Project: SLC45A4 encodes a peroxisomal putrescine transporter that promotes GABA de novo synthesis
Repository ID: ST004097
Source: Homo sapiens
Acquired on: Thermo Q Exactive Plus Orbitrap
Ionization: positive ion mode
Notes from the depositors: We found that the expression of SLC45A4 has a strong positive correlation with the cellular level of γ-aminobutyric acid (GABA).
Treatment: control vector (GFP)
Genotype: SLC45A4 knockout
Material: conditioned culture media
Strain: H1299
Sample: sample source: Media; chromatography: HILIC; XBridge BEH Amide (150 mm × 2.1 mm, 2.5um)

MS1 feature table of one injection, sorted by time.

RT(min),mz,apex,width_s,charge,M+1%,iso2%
17.45,276.196,4.6e4,8,-,-,-
17.45,239.164,4.4e4,11,-,-,-
17.46,237.164,5.1e4,19,-,-,-
17.46,231.084,5.0e4,22,-,-,-
17.47,150.113,5.2e4,79,-,-,-
17.48,210.930,4.6e4,29,-,-,-
17.48,199.046,4.6e4,13,-,-,-
17.48,191.103,4.3e4,23,-,-,-
17.48,194.139,4.3e4,4,-,-,-
17.51,244.166,7.0e4,70,-,-,-
17.51,211.096,5.8e4,18,-,-,-
17.53,112.040,4.2e4,8,-,-,-
17.53,211.096,7.2e4,14,-,-,-
17.53,222.005,5.9e4,63,-,-,-
17.53,407.262,5.1e4,11,-,-,-
17.53,183.062,4.5e4,8,-,-,-
17.56,184.889,8.6e4,74,-,-,-
17.56,233.100,5.8e4,111,-,-,-
17.56,200.005,5.2e4,40,-,-,-
17.56,241.148,5.0e4,50,-,-,-
17.57,360.223,1.5e5,172,-,-,-
17.57,139.087,4.6e4,12,-,-,-
17.57,239.978,4.3e4,11,-,-,-
17.58,201.074,5.7e4,71,-,-,-
17.58,448.276,5.1e4,11,-,-,-
17.59,400.254,4.3e4,4,-,-,-
17.61,473.302,4.9e4,4,-,-,-
17.61,415.780,5.3e4,41,-,-,-
17.61,197.128,4.4e4,26,-,-,-
17.62,429.275,5.3e4,9,-,-,-
17.62,503.330,5.3e4,30,-,-,-
17.62,216.160,4.3e4,12,-,-,-
17.62,202.994,4.3e4,13,-,-,-
17.63,150.092,4.4e4,32,-,-,-
17.63,138.030,4.3e4,5,-,-,-
17.64,193.119,4.9e4,27,-,-,-
17.64,180.160,4.7e4,16,-,-,-
17.66,407.263,5.9e4,3,-,-,-
17.66,75.101,5.0e4,32,-,-,-
17.66,459.806,4.6e4,8,-,-,-
17.66,238.092,4.5e4,6,-,-,-
17.67,227.139,1.5e5,277,-,-,-
17.67,296.171,4.7e4,4,-,-,-
17.67,105.043,4.6e4,8,-,-,-
17.67,222.062,4.2e4,18,-,-,-
17.68,564.360,5.9e4,301,-,-,-
17.68,237.164,5.3e4,12,-,-,-
17.68,280.175,4.6e4,33,-,-,-
17.68,120.102,5.3e4,8,-,-,-
17.68,112.040,4.2e4,6,-,-,-
17.70,344.207,4.7e4,12,-,-,-
17.70,313.257,1.4e5,167,-,-,-
17.70,162.113,4.4e4,5,-,-,-
17.71,272.171,2.2e5,331,-,-,-
17.71,301.205,1.3e5,219,-,-,-
17.71,460.312,1.2e5,239,-,-,-
17.71,592.391,1.1e5,207,-,-,-
17.71,211.096,6.4e4,3,-,-,-
17.71,351.178,4.6e4,16,-,-,-
17.71,191.103,4.4e4,2,-,-,-
17.71,241.050,4.2e4,9,-,-,-
17.71,393.265,1.2e5,117,-,-,-
17.71,158.081,4.5e4,4,-,-,-
17.71,218.139,4.3e4,12,-,-,-
17.75,437.793,4.8e4,15,-,-,-
17.75,393.766,4.3e4,9,-,-,-
17.76,255.207,4.9e4,15,-,-,-
17.76,402.212,4.7e4,11,-,-,-
17.76,328.212,5.3e4,54,-,-,-
17.77,139.087,4.5e4,4,-,-,-
17.77,117.066,4.4e4,7,-,-,-
17.77,211.096,6.7e4,3,-,-,-
17.77,211.133,4.6e4,34,-,-,-
17.78,476.307,1.5e5,368,-,-,-
17.78,116.090,9.2e4,72,-,-,-
17.78,355.233,8.4e4,163,-,-,-
17.78,399.178,5.2e4,96,-,-,-
17.78,286.249,5.1e4,18,-,-,-
17.78,84.056,4.6e4,3,-,-,-
17.78,288.254,4.5e4,4,-,-,-
17.78,236.149,4.3e4,5,-,-,-
17.79,350.327,5.6e4,19,-,-,-
17.79,250.179,4.5e4,21,-,-,-
17.80,318.264,6.5e4,354,-,-,-
17.80,100.087,4.5e4,5,-,-,-
17.80,264.254,9.2e4,35,-,-,-
17.80,120.056,7.3e4,265,-,-,-
17.81,306.300,5.1e4,8,-,-,-
17.82,247.227,8.9e4,31,-,-,-
17.82,227.212,7.2e4,35,-,-,-
17.82,373.176,4.9e4,13,-,-,-
17.83,182.118,1.7e5,429,-,-,-
17.83,240.131,8.7e4,140,-,-,-
17.83,394.353,5.0e4,10,-,-,-
17.83,186.149,4.9e4,151,-,-,-
17.83,257.190,4.7e4,3,-,-,-
17.83,388.212,4.3e4,13,-,-,-
17.83,304.285,1.5e5,26,-,-,-
17.83,392.265,7.1e4,37,-,-,-
17.83,214.180,6.0e4,28,-,-,-
17.83,240.196,5.1e4,39,-,-,-
17.84,189.074,2.3e5,146,-,-,-
17.84,326.218,7.7e4,174,-,-,-
17.84,278.212,6.9e4,119,-,-,-
17.84,503.331,5.2e4,8,-,-,-
17.84,301.141,5.1e4,13,-,-,-
17.84,99.081,4.8e4,10,-,-,-
17.84,300.290,4.4e4,4,-,-,-
17.84,209.154,4.3e4,2,-,-,-
17.84,226.180,1.9e5,320,-,-,-
17.84,214.144,8.8e4,174,-,-,-
17.84,153.103,5.3e4,3,-,-,-
17.84,444.380,4.3e4,5,-,-,-
17.84,376.212,4.3e4,5,-,-,-
17.85,233.079,9.8e4,46,-,-,-
17.85,150.092,5.4e4,36,-,-,-
17.85,181.123,4.9e4,10,-,-,-
17.85,168.138,4.6e4,5,-,-,-
17.85,237.144,1.0e5,620,-,-,-
17.85,211.097,8.2e4,13,-,-,-
17.85,302.269,7.4e4,33,-,-,-
17.85,372.260,7.2e4,165,-,-,-
17.85,203.934,6.9e4,91,-,-,-
17.85,95.086,5.9e4,141,-,-,-
17.85,438.380,5.3e4,23,-,-,-
17.85,139.087,4.9e4,3,-,-,-
17.85,395.239,4.8e4,21,-,-,-
17.85,109.102,4.7e4,38,-,-,-
17.86,256.155,8.3e4,148,-,-,-
17.86,370.244,6.7e4,153,-,-,-
17.86,284.295,6.3e4,13,-,-,-
17.86,328.233,4.7e4,12,-,-,-
17.86,429.369,4.4e4,5,-,-,-
17.86,267.172,4.3e4,6,-,-,-
17.87,244.227,7.1e4,154,-,-,-
17.87,159.113,5.8e4,75,-,-,-
17.87,309.218,4.7e4,3,-,-,-
17.87,228.150,7.3e4,28,-,-,-
17.87,276.196,5.8e4,98,-,-,-
17.87,366.140,4.6e4,10,-,-,-
17.87,267.195,4.2e4,8,-,-,-
17.88,226.165,4.9e4,28,-,-,-
17.88,194.139,4.7e4,54,-,-,-
17.88,197.128,4.7e4,41,-,-,-
17.89,228.160,4.4e4,52,-,-,-
17.90,337.105,2.0e5,97,1,21,-
17.90,413.266,9.6e4,8,-,-,-
17.90,414.270,7.1e4,51,-,-,-
17.90,449.338,5.4e4,5,-,-,-
17.90,235.154,4.2e4,4,-,-,-
17.90,216.160,4.2e4,11,-,-,-
17.90,311.206,1.7e5,328,-,-,-
17.90,416.374,9.4e4,11,-,-,-
17.90,227.176,5.7e4,158,-,-,-
17.90,272.259,5.6e4,40,-,-,-
17.90,107.967,4.7e4,35,-,-,-
17.90,246.170,4.5e4,45,-,-,-
17.90,123.117,4.5e4,9,-,-,-
17.91,230.248,1.4e5,25,-,-,-
17.91,209.154,4.3e4,2,-,-,-
17.91,289.293,8.0e4,17,-,-,-
17.91,384.326,5.4e4,10,-,-,-
17.91,126.092,4.5e4,4,-,-,-
17.91,142.123,4.2e4,4,-,-,-
17.92,151.087,6.3e4,150,-,-,-
17.93,394.302,7.1e4,9,-,-,-
17.93,282.191,9.0e4,375,-,-,-
17.93,184.134,7.2e4,382,-,-,-
17.93,235.181,4.9e4,5,-,-,-
17.94,163.133,2.1e5,178,-,-,-
17.94,240.885,7.2e4,115,-,-,-
17.94,253.191,4.7e4,194,-,-,-
17.94,344.207,4.6e4,23,-,-,-
17.94,134.118,4.3e4,2,-,-,-
17.94,98.072,4.2e4,7,-,-,-
17.94,198.149,1.2e5,159,-,-,-
17.94,225.196,4.6e4,8,-,-,-
17.94,210.185,4.3e4,18,-,-,-
17.96,108.081,4.5e4,20,-,-,-
17.97,274.274,1.0e5,27,-,-,-
17.97,384.208,2.3e5,96,-,-,-
17.97,477.369,8.9e4,8,-,-,-
17.97,162.092,5.6e4,33,-,-,-
17.97,180.160,5.5e4,33,-,-,-
17.97,210.930,4.6e4,5,-,-,-
17.97,196.155,4.4e4,8,-,-,-
17.98,365.136,2.1e5,77,-,-,-
17.98,441.298,1.8e5,9,1,32,-
17.98,195.186,4.8e4,16,-,-,-
17.98,245.136,4.3e4,3,-,-,-
17.98,180.102,9.9e4,249,-,-,-
17.98,135.102,4.7e4,16,-,-,-
18.00,196.133,5.7e4,73,-,-,-
18.00,123.100,1.4e5,32,-,-,-
18.03,304.300,5.5e4,12,-,-,-
18.04,162.076,4.4e4,12,-,-,-
18.04,144.139,4.2e4,5,-,-,-
18.04,123.092,4.9e4,33,-,-,-
18.04,552.197,4.7e4,4,-,-,-
18.05,174.149,6.4e4,163,-,-,-
18.05,425.363,4.6e4,6,-,-,-
18.05,201.074,4.5e4,27,-,-,-
18.06,284.331,5.3e4,16,-,-,-
18.06,244.264,1.7e5,18,-,-,-
18.06,154.123,7.5e4,170,-,-,-
18.07,191.164,4.6e4,190,-,-,-
18.08,447.347,2.1e5,9,-,-,-
18.08,469.330,6.3e4,7,-,-,-
18.08,156.139,1.8e5,270,-,-,-
18.10,448.351,7.6e4,7,-,-,-
18.10,222.170,4.5e4,92,-,-,-
18.10,210.930,4.2e4,16,-,-,-
18.13,474.292,4.5e4,4,-,-,-
18.13,241.148,4.8e4,26,-,-,-
18.13,196.155,4.3e4,9,-,-,-
18.14,200.968,9.8e4,218,-,-,-
18.14,219.175,6.3e4,25,-,-,-
18.17,139.095,4.7e4,42,-,-,-
18.24,163.983,5.2e4,63,-,-,-
18.24,214.984,1.4e5,235,-,-,-
18.24,200.201,7.1e4,40,-,-,-
18.24,214.253,4.9e4,19,-,-,-
18.30,299.110,1.3e5,85,-,-,-
18.30,368.426,1.0e5,19,-,-,-
18.30,610.185,7.7e4,8,1,56,-
18.30,269.979,4.8e4,48,-,-,-
18.31,216.980,5.7e4,170,-,-,-
18.32,172.170,4.2e4,209,-,-,-
18.35,663.454,1.4e5,10,-,-,-
18.35,722.511,8.9e4,12,-,-,-
18.36,721.507,2.0e5,14,-,-,-
18.40,664.457,7.0e4,12,-,-,-
18.42,684.204,1.6e5,12,1,60,46
18.42,233.005,4.7e4,60,-,-,-
18.47,202.180,2.0e5,172,-,-,-
18.49,158.191,6.9e4,37,-,-,-
18.49,624.237,4.5e4,11,-,-,-
18.51,390.046,5.0e4,195,-,-,-
18.56,406.280,1.6e5,95,1,22,-
18.58,760.221,1.1e5,15,1,53,-
18.61,758.222,2.2e5,13,1,69,-
18.61,628.375,8.3e4,15,1,41,-
18.61,257.190,5.3e4,90,-,-,-
18.70,698.256,1.8e5,17,-,-,-
18.73,699.256,1.2e5,16,-,-,-
18.74,272.259,5.0e4,136,-,-,-
18.75,180.982,5.7e4,150,-,-,-
18.76,700.254,8.7e4,16,-,-,-
18.81,834.240,7.5e4,22,1,55,-
18.81,179.118,6.3e4,155,-,-,-
18.82,182.191,1.1e5,57,-,-,-
18.82,833.242,8.8e4,18,-,-,-
18.82,326.196,5.2e4,124,-,-,-
18.84,294.207,1.5e5,158,-,-,-
18.85,238.180,8.9e4,192,-,-,-
18.85,216.099,5.1e4,145,-,-,-
18.87,832.241,1.1e5,22,-,-,-
18.92,182.139,4.5e4,199,-,-,-
18.93,204.102,4.6e4,182,-,-,-
18.95,316.126,4.4e4,12,-,-,-
18.97,228.071,7.1e4,159,-,-,-
18.97,240.196,4.9e4,180,-,-,-
18.97,195.114,1.1e5,188,-,-,-
18.97,772.274,9.0e4,27,1,73,-
18.99,357.096,5.6e4,144,-,-,-
19.01,144.175,9.2e4,110,-,-,-
19.02,266.079,4.9e4,153,-,-,-
19.02,210.185,4.6e4,182,-,-,-
19.03,256.264,1.1e5,121,-,-,-
19.03,243.064,9.5e4,108,-,-,-
19.03,161.046,6.4e4,157,-,-,-
19.03,302.090,5.8e4,143,-,-,-
19.03,774.273,5.7e4,27,-,-,-
19.03,141.066,4.7e4,152,-,-,-
19.04,325.213,5.6e4,127,-,-,-
19.04,217.084,5.5e4,162,-,-,-
19.04,200.057,5.0e4,155,-,-,-
19.04,250.180,4.3e4,116,-,-,-
19.04,139.087,4.2e4,38,-,-,-
19.05,266.175,4.7e4,173,-,-,-
19.06,199.073,1.1e5,168,-,-,-
19.06,490.121,4.3e4,46,-,-,-
19.07,296.101,2.3e5,170,-,-,-
19.07,237.160,7.8e4,87,-,-,-
19.11,284.295,7.2e4,116,-,-,-
19.17,115.095,6.5e4,304,-,-,-
19.22,103.087,1.0e5,175,-,-,-
19.22,158.056,4.8e4,127,-,-,-
19.24,160.062,2.1e5,153,-,-,-
19.24,84.056,6.0e4,180,-,-,-
19.25,210.041,1.0e5,169,-,-,-
19.25,186.185,6.1e4,159,-,-,-
19.25,179.057,4.9e4,148,-,-,-
19.25,241.095,8.9e4,150,-,-,-
19.30,393.265,4.5e4,4,-,-,-
19.34,470.155,4.9e4,135,-,-,-
19.47,279.074,1.2e5,170,-,-,-
19.52,198.062,5.1e4,116,-,-,-
19.52,254.029,4.5e4,183,-,-,-
19.57,386.074,5.8e4,164,-,-,-
19.57,368.064,5.5e4,135,-,-,-
19.58,138.030,1.1e5,153,-,-,-
19.59,183.077,5.3e4,185,-,-,-
19.59,178.073,4.6e4,149,-,-,-
19.60,226.056,7.9e4,153,-,-,-
19.70,113.035,5.2e4,130,-,-,-
19.73,396.128,4.9e4,142,-,-,-
19.73,222.062,4.7e4,210,-,-,-
19.74,550.629,1.2e5,52,-,-,-
19.75,173.079,1.7e5,132,-,-,-
19.80,551.633,5.1e4,57,-,-,-
19.84,179.127,4.3e4,39,-,-,-
19.88,129.077,6.5e4,73,-,-,-
19.96,178.134,2.2e5,39,-,-,-
19.97,232.066,4.4e4,126,-,-,-
19.98,103.132,9.4e4,57,-,-,-
20.03,269.090,5.2e4,116,-,-,-
20.06,344.207,5.0e4,142,-,-,-
20.08,116.144,2.0e5,63,-,-,-
20.08,183.052,7.6e4,119,-,-,-
20.08,386.095,7.3e4,141,-,-,-
20.14,113.054,4.3e4,92,-,-,-
20.28,143.118,9.9e4,111,-,-,-
20.37,183.161,4.9e4,41,-,-,-
20.45,158.131,4.6e4,27,-,-,-
20.47,89.116,1.3e5,38,-,-,-
20.49,158.154,2.0e5,117,-,-,-
20.51,102.067,2.3e5,60,-,-,-
20.63,180.139,5.5e4,198,-,-,-
21.00,368.255,4.4e4,99,-,-,-
21.07,186.953,4.6e4,90,-,-,-
21.14,252.171,8.0e4,35,-,-,-
21.15,93.022,4.3e4,24,-,-,-
21.20,173.129,5.7e4,39,-,-,-
21.28,116.090,1.0e5,49,-,-,-
21.37,119.126,5.4e4,30,-,-,-
21.44,721.507,6.5e4,43,-,-,-
21.45,236.126,1.4e5,45,-,-,-
21.50,255.120,2.0e5,29,-,-,-
21.50,297.202,4.9e4,27,-,-,-
21.54,155.087,6.8e4,21,-,-,-
21.54,554.906,6.1e4,3,-,-,-
21.55,254.136,1.5e5,28,-,-,-
21.57,421.281,4.4e4,73,-,-,-
21.58,253.176,1.7e5,34,-,-,-
21.58,227.187,1.3e5,33,-,-,-
21.59,153.090,2.1e5,21,-,-,-
21.59,180.109,1.6e5,19,-,-,-
21.60,457.304,4.9e4,92,-,-,-
21.73,597.913,4.8e4,3,-,-,-
21.74,537.879,1.3e5,4,-,-,-
21.74,578.906,1.1e5,4,-,-,-
21.75,571.933,1.6e5,4,-,-,-
21.75,214.988,7.6e4,5,-,-,-
21.75,552.911,6.6e4,5,-,-,-
21.85,555.909,5.5e4,3,-,-,-
21.86,578.906,9.7e4,4,-,-,-
21.86,537.879,9.2e4,4,-,-,-
21.86,214.988,5.4e4,4,-,-,-
21.91,188.118,4.6e4,13,-,-,-
21.94,535.884,4.9e4,3,-,-,-
21.94,538.881,4.9e4,2,-,-,-
21.94,569.938,8.1e4,3,-,-,-
21.95,579.909,5.4e4,3,-,-,-
21.95,576.911,5.3e4,3,-,-,-
